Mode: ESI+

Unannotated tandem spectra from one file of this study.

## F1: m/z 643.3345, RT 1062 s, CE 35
463.7921 : 9.5, 468.7843 : 6.0, 477.7898 : 18.4, 478.2911 : 9.5, 539.5877 : 100.0,
539.9219 : 88.5, 540.2559 : 40.6, 540.5902 : 12.1, 577.2754 : 12.2, 577.7756 : 6.8

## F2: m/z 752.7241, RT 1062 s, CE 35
263.1387 : 34.9, 464.2133 : 13.0, 527.7405 : 29.1, 528.2419 : 14.3, 577.2746 : 100.0,
577.7762 : 61.9, 578.2774 : 17.2, 640.4138 : 65.1, 641.4170 : 21.3, 731.8411 : 17.0

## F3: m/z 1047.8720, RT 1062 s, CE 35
860.7873 : 39.4, 951.4967 : 56.1, 951.8309 : 40.6, 960.4944 : 33.7, 960.8284 : 66.9,
961.1623 : 56.0, 961.4964 : 33.7, 995.0363 : 84.0, 995.5375 : 100.0, 996.0389 : 54.4

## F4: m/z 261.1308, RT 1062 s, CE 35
217.1049 : 3.1, 219.8981 : 3.2, 237.9083 : 100.0, 238.9107 : 4.0, 243.1009 : 11.4,
243.1378 : 2.9, 243.1741 : 2.5, 243.2105 : 6.5, 255.9189 : 66.9, 256.9214 : 2.6

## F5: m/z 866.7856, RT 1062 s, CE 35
609.2974 : 32.6, 763.9243 : 37.7, 813.4231 : 37.4, 813.7573 : 44.6, 828.4423 : 82.5,
828.7766 : 100.0, 829.1107 : 65.1, 837.1018 : 38.9, 837.4364 : 47.9, 837.7702 : 30.6

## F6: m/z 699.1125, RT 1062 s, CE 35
629.3373 : 19.4, 629.5873 : 22.9, 657.0950 : 32.8, 657.3461 : 57.9, 657.5965 : 39.8,
661.5982 : 66.6, 661.8489 : 100.0, 662.0991 : 58.6, 662.3500 : 33.1, 675.2998 : 21.1

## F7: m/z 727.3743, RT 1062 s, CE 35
277.0853 : 41.8, 672.6941 : 39.5, 685.8628 : 52.0, 686.1136 : 50.2, 691.2965 : 100.0,
710.0543 : 47.7, 710.3884 : 54.8, 711.1245 : 42.2, 711.3768 : 65.7, 711.6271 : 43.9

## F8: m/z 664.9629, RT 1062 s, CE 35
239.1138 : 22.4, 352.1976 : 19.2, 544.3202 : 100.0, 545.3228 : 28.1, 609.8497 : 10.1,
610.0994 : 9.8, 610.3521 : 10.7, 644.7541 : 13.5, 644.9533 : 23.5, 645.1544 : 15.0

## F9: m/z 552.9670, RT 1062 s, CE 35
233.1648 : 100.0, 234.1685 : 10.8, 261.1595 : 78.9, 262.1625 : 9.8, 460.2464 : 20.8,
498.7704 : 8.8, 518.6004 : 16.2, 518.9347 : 11.6, 541.2917 : 9.8, 546.9630 : 8.5

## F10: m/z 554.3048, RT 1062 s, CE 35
239.1139 : 24.2, 352.1974 : 12.6, 536.2912 : 8.8, 536.4915 : 9.6, 537.4631 : 10.7,
537.6291 : 15.4, 537.7965 : 9.8, 544.3207 : 100.0, 545.3235 : 29.2, 545.6293 : 8.2

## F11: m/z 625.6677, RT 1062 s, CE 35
239.1139 : 50.8, 319.1400 : 51.2, 352.1977 : 36.0, 573.9183 : 35.6, 608.8265 : 45.9,
608.9926 : 100.0, 609.1590 : 92.1, 609.3273 : 60.5, 609.4928 : 33.0, 616.9921 : 31.7

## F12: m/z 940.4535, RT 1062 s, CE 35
658.3066 : 22.1, 685.8094 : 31.1, 686.3110 : 23.8, 743.3415 : 100.0, 743.8428 : 62.4,
744.3450 : 24.9, 882.9209 : 49.9, 883.4224 : 40.0, 907.4058 : 33.1, 908.4078 : 15.6

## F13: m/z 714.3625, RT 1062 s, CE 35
263.1387 : 16.9, 527.7405 : 11.5, 577.2749 : 100.0, 577.7764 : 65.5, 578.2776 : 21.9,
678.8448 : 19.0, 679.0119 : 29.9, 679.1792 : 34.3, 679.3459 : 26.0, 679.5132 : 15.1

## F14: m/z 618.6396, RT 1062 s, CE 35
245.0771 : 3.4, 531.2795 : 3.9, 531.6135 : 4.4, 537.2827 : 100.0, 537.6168 : 84.0,
537.9507 : 39.7, 538.2848 : 11.4, 538.6196 : 2.3, 606.6322 : 5.3, 606.9656 : 3.9

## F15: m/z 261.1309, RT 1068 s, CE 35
187.1118 : 25.8, 205.0972 : 20.8, 215.1177 : 17.8, 219.8976 : 24.3, 237.1076 : 92.2,
237.9082 : 100.0, 243.1006 : 27.1, 243.1129 : 26.1, 243.2106 : 28.6, 261.1272 : 28.5

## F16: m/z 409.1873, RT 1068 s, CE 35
253.0722 : 100.0, 254.0758 : 6.1, 271.0828 : 11.3, 373.1996 : 2.7, 387.2067 : 2.8,
390.1961 : 4.6, 391.1764 : 14.1, 391.2092 : 19.2, 392.2124 : 3.1, 409.1868 : 24.8

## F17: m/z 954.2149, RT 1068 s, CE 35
840.9288 : 14.1, 841.1791 : 30.7, 841.4287 : 28.2, 841.6791 : 17.6, 881.4432 : 45.1,
881.6931 : 96.8, 881.9423 : 100.0, 882.1916 : 73.2, 882.4416 : 36.7, 882.6916 : 10.0

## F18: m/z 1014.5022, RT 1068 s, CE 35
731.8407 : 15.7, 732.3419 : 12.6, 808.8782 : 100.0, 809.3789 : 88.8, 809.8798 : 33.5,
874.4310 : 14.4, 874.9260 : 41.3, 875.4250 : 32.5, 875.9258 : 12.2, 883.4359 : 12.1

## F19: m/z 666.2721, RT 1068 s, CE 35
311.1322 : 49.0, 389.1300 : 31.7, 440.1748 : 66.5, 511.2120 : 100.0, 565.2420 : 78.8,
565.7436 : 36.1, 607.7317 : 36.1, 624.2958 : 39.0, 648.2622 : 33.0, 657.2655 : 51.7

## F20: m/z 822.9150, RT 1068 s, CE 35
263.1379 : 28.2, 480.2083 : 15.2, 527.7398 : 29.0, 528.2412 : 17.3, 577.2742 : 100.0,
577.7757 : 66.7, 578.2770 : 25.4, 772.4119 : 15.7, 792.3422 : 18.9, 814.9559 : 22.1

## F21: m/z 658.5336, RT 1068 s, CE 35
480.2086 : 8.8, 488.2297 : 16.6, 488.5639 : 13.0, 515.2767 : 8.0, 544.9199 : 100.0,
545.2536 : 93.2, 545.5876 : 48.3, 545.9216 : 16.8, 577.2747 : 22.8, 577.7762 : 15.2

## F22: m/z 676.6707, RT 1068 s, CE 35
263.1384 : 11.7, 367.2330 : 13.3, 394.2444 : 17.7, 412.2549 : 32.7, 539.5876 : 57.2,
539.9218 : 55.2, 540.2559 : 25.2, 577.2746 : 100.0, 577.7759 : 65.0, 578.2773 : 22.4

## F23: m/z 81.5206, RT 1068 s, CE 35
56.9649 : 19.6, 61.0072 : 4.2, 70.0126 : 34.9, 79.0179 : 100.0

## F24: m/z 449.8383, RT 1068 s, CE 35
175.0710 : 66.4, 203.0661 : 71.5, 414.8238 : 28.8, 428.4996 : 100.0, 428.8338 : 62.5,
429.1683 : 28.4, 432.1558 : 26.2, 437.8313 : 78.9, 438.1632 : 74.5, 438.4958 : 27.0

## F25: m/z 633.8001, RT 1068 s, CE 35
189.0872 : 37.0, 217.0820 : 100.0, 288.1193 : 17.4, 579.7797 : 16.5, 590.1111 : 30.5,
590.3110 : 21.5, 615.2458 : 30.6, 617.7935 : 28.5, 624.7946 : 36.2, 625.0442 : 49.4

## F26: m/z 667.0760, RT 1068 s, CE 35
263.1374 : 28.1, 552.2357 : 100.0, 552.5701 : 85.4, 552.9043 : 43.5, 553.2384 : 16.2,
608.6361 : 54.1, 608.9710 : 51.7, 609.3056 : 28.0, 654.3225 : 18.8, 654.6567 : 19.0

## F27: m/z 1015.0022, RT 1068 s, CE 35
731.8403 : 14.9, 732.3415 : 13.1, 808.8775 : 100.0, 809.3786 : 95.3, 809.8801 : 37.1,
842.3937 : 15.7, 874.4306 : 14.7, 874.9256 : 42.5, 875.4244 : 35.2, 875.9257 : 13.5

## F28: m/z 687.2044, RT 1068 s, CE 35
634.1757 : 84.7, 634.3421 : 100.0, 634.5091 : 65.8, 648.6809 : 82.7, 648.8479 : 92.3,
649.0149 : 83.6, 659.6852 : 62.3, 659.8525 : 49.6, 662.5204 : 53.0, 662.6874 : 55.3

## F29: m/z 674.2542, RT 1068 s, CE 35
480.1925 : 13.6, 567.2065 : 28.3, 567.7078 : 12.7, 615.7156 : 16.1, 616.2130 : 14.6,
616.7415 : 100.0, 617.2417 : 57.2, 617.7425 : 15.5, 624.7198 : 61.5, 625.2208 : 33.2

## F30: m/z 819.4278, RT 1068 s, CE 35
368.1541 : 28.1, 467.2228 : 23.0, 763.9246 : 42.4, 764.4257 : 34.7, 764.9265 : 12.6,
775.4195 : 10.2, 781.0842 : 87.7, 781.4183 : 100.0, 781.7523 : 65.5, 782.0868 : 21.0

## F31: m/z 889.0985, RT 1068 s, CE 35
792.3933 : 92.4, 792.7237 : 100.0, 793.0572 : 61.8, 801.7214 : 53.1, 802.0556 : 71.0,
802.3900 : 42.8, 827.8510 : 37.3, 828.3497 : 29.7, 842.3938 : 57.2, 863.4515 : 28.1

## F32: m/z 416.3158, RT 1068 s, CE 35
244.0389 : 13.7, 271.1690 : 7.3, 342.2792 : 11.5, 343.2864 : 6.1, 344.2945 : 57.1,
345.2975 : 8.9, 380.1785 : 15.0, 398.1379 : 14.1, 399.1448 : 5.9, 416.3156 : 100.0

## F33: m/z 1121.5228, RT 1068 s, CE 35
657.2334 : 5.6, 665.9534 : 4.2, 765.9486 : 6.5, 777.9692 : 14.3, 789.9898 : 7.0,
877.9627 : 30.1, 889.9825 : 28.4, 989.9763 : 100.0, 1025.0498 : 5.8, 1025.5532 : 6.3

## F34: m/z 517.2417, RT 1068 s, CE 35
263.1388 : 100.0, 454.5431 : 47.9, 478.2223 : 27.0, 480.4741 : 34.3, 480.7244 : 40.4,
505.7396 : 31.0, 505.9904 : 33.5, 508.2355 : 28.6, 508.4839 : 37.0, 508.7349 : 35.9

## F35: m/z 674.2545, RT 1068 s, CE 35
567.2064 : 17.7, 616.7412 : 100.0, 617.2422 : 51.5, 624.7199 : 62.6, 625.2211 : 31.6,
632.7290 : 63.8, 632.9292 : 51.5, 633.1297 : 32.3, 665.2492 : 28.6, 665.7451 : 26.5

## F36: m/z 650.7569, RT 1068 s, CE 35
239.1141 : 48.5, 352.1979 : 36.7, 473.2830 : 100.0, 592.3412 : 29.9, 628.3390 : 26.1,
630.5476 : 28.4, 630.7464 : 52.6, 630.9470 : 40.3, 631.1478 : 30.1, 640.3466 : 23.6

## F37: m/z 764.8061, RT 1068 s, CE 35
741.3973 : 80.2, 741.5979 : 100.0, 741.7977 : 98.7, 741.9980 : 73.9, 747.1963 : 59.8,
747.3976 : 76.2, 747.5972 : 58.2, 750.7984 : 57.2, 750.9988 : 68.8, 751.1995 : 58.9

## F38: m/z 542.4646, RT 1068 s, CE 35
239.1138 : 25.7, 352.1978 : 11.3, 473.2830 : 100.0, 474.2853 : 26.4, 523.7845 : 15.0,
523.9509 : 11.9, 525.6236 : 14.6, 525.7908 : 16.9, 525.9573 : 13.1, 533.7893 : 10.0

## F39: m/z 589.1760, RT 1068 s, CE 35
542.2970 : 79.8, 542.4634 : 72.4, 553.5831 : 62.2, 556.1564 : 69.1, 565.4455 : 68.4,
565.5886 : 90.1, 565.7315 : 75.4, 568.0182 : 67.0, 568.1613 : 100.0, 568.3043 : 75.3

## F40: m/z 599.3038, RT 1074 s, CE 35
233.0675 : 18.4, 277.0940 : 28.0, 321.1202 : 12.9, 335.1359 : 15.7, 379.1624 : 16.9,
423.1889 : 12.2, 511.2417 : 13.4, 555.2680 : 100.0, 556.2717 : 11.8, 581.2413 : 21.4

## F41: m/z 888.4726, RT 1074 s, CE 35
822.0955 : 39.7, 822.4290 : 43.5, 822.7626 : 40.5, 848.4721 : 60.4, 848.9736 : 62.1,
849.4470 : 73.3, 849.7798 : 100.0, 850.1141 : 80.7, 855.4485 : 43.2, 855.7839 : 62.5

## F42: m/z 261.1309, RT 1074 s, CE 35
216.1030 : 4.0, 217.1046 : 8.3, 219.8976 : 26.7, 233.1058 : 17.0, 233.1647 : 4.0,
237.9081 : 100.0, 238.9453 : 9.7, 243.1007 : 25.4, 243.2104 : 8.6, 255.9185 : 14.2

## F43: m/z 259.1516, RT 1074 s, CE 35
106.0648 : 6.6, 185.1146 : 80.5, 230.8916 : 4.9, 235.8704 : 100.0, 235.8944 : 4.5,
235.9128 : 9.4, 236.8703 : 11.4, 241.0233 : 5.8, 248.9021 : 8.9, 253.8812 : 6.4

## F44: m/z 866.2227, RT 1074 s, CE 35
804.8013 : 4.9, 805.0011 : 4.7, 805.2011 : 3.6, 808.0063 : 36.5, 808.2053 : 86.1,
808.4042 : 100.0, 808.6031 : 78.0, 808.8024 : 47.0, 809.0022 : 23.7, 809.2020 : 9.2

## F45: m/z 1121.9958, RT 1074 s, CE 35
665.9568 : 3.8, 677.9774 : 3.6, 765.9507 : 3.8, 777.9704 : 14.9, 789.9895 : 5.9,
877.9637 : 29.0, 889.9836 : 30.2, 989.9773 : 100.0, 990.9810 : 9.2, 1121.9991 : 7.2

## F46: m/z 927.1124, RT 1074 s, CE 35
831.0578 : 14.5, 831.3910 : 13.6, 836.7298 : 66.1, 837.0632 : 100.0, 837.3963 : 77.0,
837.7299 : 40.8, 860.4082 : 30.9, 860.7421 : 47.7, 861.0754 : 38.0, 861.4093 : 21.1

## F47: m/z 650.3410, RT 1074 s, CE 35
459.7186 : 36.3, 460.2199 : 18.1, 460.7212 : 4.7, 510.2301 : 12.1, 536.7559 : 100.0,
537.2573 : 58.6, 537.7587 : 17.5, 560.9764 : 10.1, 561.3111 : 6.7, 593.6628 : 5.0

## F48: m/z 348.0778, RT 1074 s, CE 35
300.1104 : 100.0, 301.1138 : 11.6, 330.2060 : 17.1

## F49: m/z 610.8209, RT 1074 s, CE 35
286.1400 : 10.6, 564.3047 : 83.4, 564.5553 : 100.0, 564.8057 : 62.1, 565.0562 : 29.6,
566.3098 : 9.8, 601.8151 : 16.3, 602.0652 : 28.7, 602.3134 : 18.2, 602.5655 : 11.8

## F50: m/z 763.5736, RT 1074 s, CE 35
672.9445 : 18.7, 673.1446 : 35.2, 673.3446 : 33.1, 673.5449 : 19.7, 705.3561 : 46.3,
705.5558 : 96.4, 705.7553 : 100.0, 705.9550 : 73.9, 706.1549 : 39.1, 706.3551 : 17.4

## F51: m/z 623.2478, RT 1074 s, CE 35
299.0998 : 18.4, 323.0999 : 100.0, 323.1343 : 25.3, 324.1054 : 17.0, 325.1155 : 64.2,
389.1472 : 13.1, 433.1365 : 23.2, 488.1788 : 24.6, 578.2252 : 65.8, 605.2353 : 31.3

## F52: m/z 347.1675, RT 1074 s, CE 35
200.0701 : 15.1, 278.8928 : 26.6, 279.0512 : 22.6, 302.1181 : 11.7, 305.1280 : 42.8,
319.1438 : 100.0, 320.1277 : 15.6, 320.1476 : 14.6, 329.2097 : 20.0, 332.1150 : 14.1

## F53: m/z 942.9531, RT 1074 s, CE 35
876.1751 : 32.3, 880.4228 : 58.4, 880.6733 : 87.3, 880.9249 : 100.0, 881.1745 : 63.4,
917.1932 : 22.6, 917.4407 : 64.9, 917.6926 : 57.5, 917.9437 : 44.6, 922.9414 : 22.3

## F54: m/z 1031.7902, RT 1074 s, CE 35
977.0074 : 43.1, 977.2581 : 63.0, 977.5087 : 62.3, 977.7604 : 44.9, 981.2604 : 41.0,
981.5097 : 83.3, 981.7607 : 100.0, 982.0116 : 91.8, 982.2635 : 71.4, 982.5148 : 40.6

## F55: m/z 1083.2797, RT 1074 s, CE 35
1005.7483 : 7.3, 1005.9982 : 8.2, 1006.2480 : 6.1, 1009.7550 : 36.3, 1010.0043 : 88.7,
1010.2533 : 100.0, 1010.5021 : 84.3, 1010.7517 : 47.3, 1011.0016 : 23.8, 1011.2518 : 8.0

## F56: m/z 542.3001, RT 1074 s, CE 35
239.1138 : 79.2, 352.1977 : 41.3, 473.2829 : 100.0, 523.6190 : 59.0, 523.7853 : 42.2,
525.4584 : 55.4, 525.6253 : 94.1, 525.7921 : 72.1, 525.9589 : 45.2, 533.7911 : 42.1

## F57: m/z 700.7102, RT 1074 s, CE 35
634.1916 : 53.5, 634.6931 : 38.1, 669.7091 : 100.0, 670.2108 : 58.2, 678.7144 : 35.0,
682.6974 : 72.6, 683.1999 : 77.2, 683.6999 : 35.6, 691.7039 : 71.7, 692.2070 : 54.5

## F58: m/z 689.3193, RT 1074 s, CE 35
263.1377 : 100.0, 457.2073 : 69.9, 603.7761 : 50.7, 604.2712 : 76.0, 604.7711 : 36.9,
612.7813 : 95.9, 613.2831 : 59.8, 677.3119 : 52.4, 677.6438 : 89.0, 677.9764 : 63.7

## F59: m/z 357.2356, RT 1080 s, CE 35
340.2090 : 100.0, 340.7104 : 23.6, 341.2116 : 6.9, 348.7222 : 95.0, 349.2236 : 39.7,
349.7249 : 5.2

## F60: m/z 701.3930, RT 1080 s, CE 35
701.3925 : 100.0

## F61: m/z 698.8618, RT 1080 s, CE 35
261.0905 : 26.1, 625.0867 : 28.8, 629.5894 : 31.2, 657.0970 : 44.6, 657.3474 : 67.2,
657.5981 : 53.5, 661.5996 : 67.1, 661.8499 : 100.0, 662.1002 : 87.9, 662.3506 : 43.0

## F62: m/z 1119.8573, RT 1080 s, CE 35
366.1401 : 14.9, 454.1563 : 33.3, 657.2350 : 100.0, 782.7442 : 18.3, 783.0783 : 24.9,
970.5330 : 19.0, 1023.0526 : 75.4, 1023.5595 : 48.6, 1085.1752 : 13.9, 1085.1836 : 21.4

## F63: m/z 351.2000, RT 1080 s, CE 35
133.0856 : 50.9, 144.0766 : 23.7, 166.0898 : 36.5, 177.1118 : 29.8, 188.1028 : 71.3,
210.1160 : 100.0, 232.1291 : 72.1, 254.1422 : 45.7, 329.1867 : 26.1, 341.7133 : 17.5

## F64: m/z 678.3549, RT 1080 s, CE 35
324.6661 : 26.9, 587.2876 : 74.3, 587.7892 : 40.7, 624.6596 : 39.3, 624.9938 : 39.2,
630.8039 : 100.0, 631.3049 : 62.6, 664.3476 : 46.9, 664.5478 : 37.8, 664.7482 : 26.7

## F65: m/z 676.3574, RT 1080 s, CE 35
639.6676 : 45.1, 639.8343 : 93.4, 640.0010 : 100.0, 640.1678 : 66.4, 640.3347 : 46.6,
642.8355 : 39.4, 643.0026 : 39.3, 643.1693 : 33.3, 645.9987 : 28.3, 646.3329 : 30.3

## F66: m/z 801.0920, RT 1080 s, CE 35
748.0633 : 76.8, 748.2307 : 96.0, 748.3974 : 90.7, 748.5638 : 52.0, 762.5685 : 78.3,
762.7355 : 100.0, 762.9024 : 87.5, 763.0691 : 63.0, 773.5731 : 66.1, 773.7405 : 62.0

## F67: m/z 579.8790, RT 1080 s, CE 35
197.1285 : 45.9, 353.1818 : 100.0, 470.9175 : 85.8, 471.2519 : 68.7, 545.4324 : 45.1,
545.5752 : 57.1, 546.1413 : 49.1, 548.5725 : 82.8, 548.7160 : 81.7, 548.8589 : 77.3

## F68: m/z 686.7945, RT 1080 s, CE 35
641.3419 : 62.4, 641.4849 : 87.6, 641.6276 : 74.2, 653.7756 : 74.5, 653.9176 : 100.0,
654.0661 : 94.7, 654.2018 : 82.2, 663.2079 : 73.8, 663.3502 : 92.3, 665.7807 : 64.2

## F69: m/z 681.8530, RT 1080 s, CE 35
464.2134 : 26.5, 498.2848 : 32.8, 539.5877 : 100.0, 539.9219 : 91.6, 540.2560 : 46.4,
540.8292 : 34.9, 554.8268 : 70.3, 555.3282 : 42.4, 577.2746 : 95.7, 577.7759 : 62.3

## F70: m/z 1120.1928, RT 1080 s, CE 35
366.1379 : 35.6, 454.1544 : 29.1, 567.3973 : 29.1, 657.2336 : 100.0, 818.0915 : 33.2,
893.5547 : 35.3, 1023.0505 : 36.6, 1023.5623 : 76.7, 1085.1799 : 42.7, 1085.5153 : 41.1

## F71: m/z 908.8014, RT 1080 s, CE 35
677.8118 : 12.0, 731.8407 : 29.2, 732.3421 : 23.8, 732.8435 : 9.4, 808.8780 : 100.0,
809.3792 : 88.1, 809.8805 : 37.8, 810.3817 : 9.4, 835.9643 : 13.7, 836.4655 : 12.1

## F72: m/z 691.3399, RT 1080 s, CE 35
440.6730 : 39.9, 498.2839 : 47.5, 540.8287 : 61.4, 552.2355 : 100.0, 552.5703 : 94.7,
552.9044 : 42.3, 554.8262 : 61.7, 596.2471 : 49.3, 640.9873 : 60.2, 641.3208 : 58.6

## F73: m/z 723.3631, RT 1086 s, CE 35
367.2324 : 8.5, 395.2275 : 6.1, 540.2624 : 8.6, 540.5968 : 7.4, 591.6212 : 95.2,
591.9549 : 100.0, 592.2886 : 50.2, 592.6228 : 19.2, 592.9575 : 3.4, 655.3243 : 4.2

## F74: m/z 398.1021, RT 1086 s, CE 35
271.1538 : 4.0, 352.1327 : 6.5, 353.1832 : 17.9, 354.1866 : 6.0, 357.0754 : 22.4,
358.0791 : 2.9, 375.0860 : 100.0, 376.0893 : 13.8, 380.1274 : 6.1, 393.0965 : 4.3

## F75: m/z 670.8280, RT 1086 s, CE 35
367.2334 : 22.7, 368.1559 : 19.7, 388.6817 : 5.3, 395.2282 : 24.8, 396.2313 : 4.1,
473.7163 : 100.0, 474.2176 : 42.2, 474.7187 : 7.1, 565.2975 : 7.6, 579.2769 : 6.4

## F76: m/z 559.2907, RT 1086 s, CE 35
261.0903 : 100.0, 279.1008 : 41.3, 526.2837 : 31.6, 529.6810 : 61.7, 529.8822 : 66.8,
530.0827 : 30.7, 530.2856 : 32.1, 546.0872 : 23.9, 546.2881 : 40.3, 546.4892 : 23.3

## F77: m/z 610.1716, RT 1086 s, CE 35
263.1389 : 10.3, 488.2296 : 23.2, 488.5640 : 21.9, 488.8980 : 9.7, 532.2155 : 11.3,
539.5877 : 15.8, 539.9219 : 14.4, 577.2748 : 100.0, 577.7764 : 70.8, 578.2765 : 28.4

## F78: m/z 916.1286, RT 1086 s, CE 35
729.0439 : 41.0, 797.4205 : 79.0, 797.9223 : 65.9, 819.4192 : 74.8, 819.7533 : 95.6,
820.0871 : 62.2, 828.7501 : 75.5, 829.0846 : 100.0, 829.4183 : 61.2, 842.3934 : 38.6

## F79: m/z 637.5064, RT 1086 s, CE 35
239.1139 : 72.7, 588.3266 : 47.3, 618.1663 : 65.2, 620.8319 : 97.9, 620.9988 : 100.0,
621.1665 : 82.2, 621.3330 : 48.6, 622.8320 : 62.9, 622.9982 : 61.5, 625.9998 : 46.6

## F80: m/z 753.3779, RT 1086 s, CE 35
357.2124 : 4.0, 458.2602 : 5.7, 514.1774 : 17.3, 515.1803 : 3.6, 654.3817 : 100.0,
655.3847 : 28.2, 656.3870 : 3.0, 724.3139 : 2.9

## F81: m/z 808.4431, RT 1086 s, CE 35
352.1978 : 60.8, 705.4386 : 32.8, 769.9597 : 100.0, 770.4617 : 82.1, 770.7481 : 48.5,
770.9620 : 32.9, 771.0825 : 64.3, 771.4112 : 40.1, 775.0942 : 32.6, 794.1012 : 37.0

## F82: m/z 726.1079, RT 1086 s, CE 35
676.0877 : 85.1, 676.3382 : 100.0, 676.5887 : 96.8, 676.8387 : 36.9, 689.0951 : 38.4,
689.3451 : 31.6, 693.3467 : 26.6, 693.5975 : 42.1, 704.0957 : 31.8, 717.3511 : 34.1

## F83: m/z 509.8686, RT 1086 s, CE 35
369.6732 : 100.0, 370.1744 : 42.8, 383.6706 : 35.0, 482.5188 : 44.0, 482.7697 : 34.7,
493.4657 : 32.1, 493.6668 : 48.7, 497.0683 : 44.6, 497.2690 : 68.5, 497.4695 : 47.7

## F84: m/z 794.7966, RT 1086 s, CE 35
263.1370 : 24.9, 527.7397 : 21.3, 528.2410 : 12.5, 577.2738 : 100.0, 577.7750 : 66.6,
578.2767 : 23.7, 705.3349 : 10.4, 780.0783 : 18.8, 780.4121 : 23.2, 780.7458 : 15.4

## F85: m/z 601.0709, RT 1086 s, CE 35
552.8990 : 8.4, 556.3007 : 65.2, 556.5006 : 100.0, 556.7005 : 77.7, 556.9010 : 44.2,
557.1011 : 18.0, 580.4317 : 8.8, 582.5584 : 8.5, 582.6830 : 9.2, 582.8081 : 9.8

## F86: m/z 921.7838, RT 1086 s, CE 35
819.0699 : 22.5, 824.7403 : 71.1, 825.0744 : 100.0, 825.4073 : 62.3, 827.8505 : 35.9,
834.0718 : 56.8, 834.4059 : 72.5, 834.7398 : 47.4, 842.3919 : 42.0, 854.9374 : 24.9

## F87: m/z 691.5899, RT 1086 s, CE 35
498.2840 : 43.8, 540.8286 : 48.0, 552.2355 : 100.0, 552.5701 : 94.9, 552.9041 : 40.0,
554.8260 : 67.9, 596.2472 : 44.1, 640.9867 : 62.7, 641.3213 : 56.6, 641.6552 : 41.3

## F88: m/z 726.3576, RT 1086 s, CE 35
676.0870 : 73.3, 676.3379 : 100.0, 676.5885 : 68.7, 676.8390 : 36.5, 689.0947 : 33.5,
689.3456 : 30.8, 693.5978 : 26.7, 704.0956 : 42.2, 717.3512 : 35.0, 717.6022 : 28.6

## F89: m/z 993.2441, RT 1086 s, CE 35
853.1815 : 51.5, 920.9642 : 52.0, 921.2143 : 63.1, 921.4641 : 49.7, 927.9628 : 57.7,
928.2127 : 71.8, 928.4634 : 54.9, 939.8120 : 59.7, 940.1462 : 100.0, 940.4797 : 87.5

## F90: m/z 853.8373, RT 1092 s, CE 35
263.1388 : 20.9, 527.7406 : 23.3, 528.2422 : 14.2, 577.2747 : 100.0, 577.7764 : 67.0,
578.2776 : 22.7, 779.1617 : 15.8, 779.4147 : 14.2, 792.3417 : 13.4, 811.6159 : 15.0

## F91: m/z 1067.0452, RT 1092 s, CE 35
926.9820 : 54.2, 994.7641 : 54.3, 995.0142 : 62.9, 1001.7623 : 58.1, 1002.0126 : 68.1,
1002.2629 : 62.7, 1038.2125 : 56.2, 1038.5461 : 100.0, 1038.8801 : 93.8, 1039.2139 : 55.2

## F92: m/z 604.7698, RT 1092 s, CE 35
201.1233 : 25.1, 314.2072 : 46.7, 386.1379 : 48.3, 401.2390 : 42.6, 514.1961 : 100.0,
530.2968 : 87.7, 531.3006 : 21.0, 548.3074 : 62.0, 572.7704 : 25.2, 595.7640 : 40.9

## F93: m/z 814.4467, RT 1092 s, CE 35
651.8675 : 100.0, 652.3688 : 69.0, 705.4038 : 47.2, 708.4098 : 55.8, 708.9110 : 42.6,
772.4392 : 55.0, 772.9402 : 48.2, 776.7523 : 38.9, 777.0862 : 50.9, 791.1017 : 50.0

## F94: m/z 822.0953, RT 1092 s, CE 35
698.3684 : 48.3, 740.3866 : 100.0, 740.7187 : 83.4, 741.0516 : 44.6, 746.0580 : 76.5,
746.3922 : 95.9, 746.7265 : 63.6, 784.4032 : 54.2, 784.7357 : 65.7, 789.4064 : 47.0

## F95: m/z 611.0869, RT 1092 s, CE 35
317.6871 : 21.0, 359.2400 : 53.8, 487.2984 : 100.0, 488.3013 : 23.3, 536.6334 : 22.5,
536.9675 : 18.7, 578.5637 : 19.4, 579.6473 : 47.5, 579.9816 : 43.8, 580.3156 : 23.5

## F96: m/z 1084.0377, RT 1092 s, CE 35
419.2370 : 10.2, 464.2112 : 13.5, 556.2966 : 11.2, 809.8896 : 35.1, 810.3911 : 27.8,
886.9269 : 100.0, 887.4282 : 78.5, 887.9293 : 19.2, 998.4941 : 35.9, 999.4963 : 16.7

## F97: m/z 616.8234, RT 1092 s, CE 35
201.1233 : 32.8, 229.1184 : 87.5, 276.1707 : 30.3, 393.2495 : 100.0, 522.2918 : 40.8,
546.3062 : 49.1, 546.6402 : 50.8, 555.5428 : 35.0, 560.0474 : 38.5, 592.3071 : 30.9

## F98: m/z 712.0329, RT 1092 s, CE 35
263.1378 : 17.3, 527.7402 : 12.6, 577.2743 : 100.0, 577.7757 : 67.6, 578.2769 : 24.0,
676.1802 : 12.6, 676.3473 : 30.8, 676.5139 : 34.1, 676.6806 : 29.5, 676.8474 : 19.9

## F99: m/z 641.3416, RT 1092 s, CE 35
464.2136 : 34.0, 490.5650 : 91.6, 490.7980 : 34.4, 490.8992 : 71.6, 503.7404 : 100.0,
504.2415 : 50.3, 533.3427 : 39.8, 533.8446 : 23.5, 547.3401 : 66.8, 547.8414 : 48.1

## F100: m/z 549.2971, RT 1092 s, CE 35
185.1286 : 2.4, 512.4723 : 76.6, 512.6727 : 100.0, 512.8731 : 57.9, 513.0738 : 29.9,
513.2741 : 14.6, 513.4755 : 3.4, 530.5291 : 5.6, 531.5316 : 13.5

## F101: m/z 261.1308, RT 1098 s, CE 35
109.0445 : 15.8, 217.1045 : 9.0, 219.8974 : 25.6, 233.1057 : 13.5, 234.0710 : 11.9,
237.9081 : 100.0, 238.9452 : 8.8, 243.1008 : 25.8, 247.0786 : 7.8, 255.9185 : 13.7

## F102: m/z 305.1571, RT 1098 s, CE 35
249.0545 : 18.4, 261.0128 : 9.1, 277.0493 : 100.0, 278.0529 : 13.7, 281.9294 : 9.4,
282.9290 : 10.0, 287.1267 : 13.2, 287.2367 : 11.6, 300.0539 : 9.6, 305.1569 : 13.9

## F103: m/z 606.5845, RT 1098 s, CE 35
239.1138 : 78.1, 352.1978 : 53.8, 513.9765 : 34.1, 581.3221 : 78.1, 581.5728 : 100.0,
581.8236 : 64.0, 582.0740 : 28.2, 593.3225 : 40.2, 593.5729 : 50.6, 593.8234 : 32.0

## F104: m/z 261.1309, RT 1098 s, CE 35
106.0644 : 5.7, 217.1045 : 17.7, 233.1059 : 24.2, 237.9081 : 100.0, 238.9456 : 5.5,
243.1007 : 66.2, 243.2104 : 5.8, 251.1164 : 13.7, 255.9187 : 93.5, 261.1306 : 7.2

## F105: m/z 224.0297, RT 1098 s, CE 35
182.9617 : 3.1, 200.9724 : 9.3, 201.0136 : 100.0, 202.0172 : 4.9, 219.0242 : 4.6

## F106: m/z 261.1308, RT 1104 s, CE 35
215.0335 : 21.5, 217.1044 : 12.2, 233.0595 : 24.0, 233.1058 : 23.0, 237.9081 : 35.4,
238.0557 : 40.9, 243.0286 : 100.0, 243.1006 : 35.3, 243.2104 : 15.6, 244.0319 : 17.0

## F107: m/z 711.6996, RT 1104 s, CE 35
263.1388 : 16.5, 527.7405 : 13.3, 577.2748 : 100.0, 577.7763 : 67.3, 578.2774 : 24.5,
676.1807 : 12.9, 676.3477 : 29.9, 676.5144 : 37.6, 676.6814 : 31.0, 676.8481 : 20.8

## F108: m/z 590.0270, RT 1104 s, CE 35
201.0869 : 90.7, 470.9175 : 75.0, 471.2519 : 49.9, 513.9324 : 26.8, 561.1512 : 23.9,
561.2949 : 62.3, 561.4391 : 95.4, 561.5831 : 100.0, 561.7276 : 78.5, 561.8701 : 32.0

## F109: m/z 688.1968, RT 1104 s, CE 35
654.5093 : 36.6, 654.6760 : 72.8, 654.8441 : 99.9, 655.0123 : 100.0, 655.1801 : 82.7,
655.3480 : 52.3, 655.5152 : 28.5, 659.6010 : 23.0, 659.8512 : 17.7, 675.3439 : 20.0

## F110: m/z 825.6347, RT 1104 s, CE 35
782.0078 : 19.1, 782.2109 : 20.9, 782.4114 : 18.7, 785.2093 : 33.4, 785.4096 : 72.3,
785.6109 : 95.2, 785.8126 : 100.0, 786.0140 : 74.2, 786.2158 : 50.1, 786.4164 : 28.1

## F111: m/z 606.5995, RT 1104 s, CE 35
221.1284 : 97.0, 222.1317 : 9.9, 249.1232 : 43.4, 295.1288 : 25.3, 505.2656 : 100.0,
506.2689 : 28.1, 527.2466 : 13.7, 557.5812 : 20.8, 557.9154 : 16.3, 565.2178 : 10.6

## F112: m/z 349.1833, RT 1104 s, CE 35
291.1198 : 15.0, 302.8887 : 8.4, 302.9147 : 10.0, 303.0902 : 11.2, 305.1561 : 11.4,
325.8707 : 36.2, 326.8772 : 8.0, 331.0623 : 27.1, 331.1526 : 27.1, 349.1830 : 100.0

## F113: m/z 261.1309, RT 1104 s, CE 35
217.1046 : 10.7, 233.1060 : 16.0, 233.1645 : 9.3, 237.9081 : 100.0, 238.9451 : 9.5,
243.1007 : 42.7, 243.1371 : 9.8, 243.2107 : 14.6, 244.0520 : 11.8, 255.9186 : 66.8

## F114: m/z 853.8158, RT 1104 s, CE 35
804.0946 : 41.2, 804.3900 : 99.8, 804.5933 : 97.5, 804.7942 : 100.0, 804.9942 : 71.3,
833.6077 : 40.1, 833.8059 : 70.0, 834.0077 : 36.3, 834.2070 : 56.3, 838.6084 : 33.6

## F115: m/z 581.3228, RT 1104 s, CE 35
223.1552 : 41.6, 251.1502 : 100.0, 304.1766 : 47.9, 470.9622 : 79.2, 471.2971 : 30.2,
513.9767 : 98.0, 514.3125 : 42.6, 553.0512 : 36.2, 553.3021 : 56.2, 553.5539 : 34.0

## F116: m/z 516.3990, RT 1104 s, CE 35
173.0922 : 56.7, 201.0870 : 84.9, 452.6527 : 37.7, 452.8510 : 36.4, 502.2762 : 82.3,
502.7772 : 70.8, 507.2682 : 100.0, 507.7657 : 46.7, 508.3982 : 34.9, 508.5221 : 56.7

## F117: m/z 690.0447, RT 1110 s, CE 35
459.7192 : 10.6, 460.2201 : 7.0, 498.8138 : 13.9, 499.3134 : 6.4, 536.7563 : 100.0,
537.2578 : 51.0, 537.7588 : 13.5, 593.2988 : 6.0, 621.8097 : 15.0, 622.3104 : 9.2

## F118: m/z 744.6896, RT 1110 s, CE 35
263.1391 : 100.0, 565.2622 : 31.5, 565.5966 : 27.4, 619.6163 : 80.0, 619.9508 : 82.8,
620.2840 : 44.1, 646.8049 : 26.9, 657.3108 : 93.1, 657.6448 : 88.9, 657.9790 : 52.9
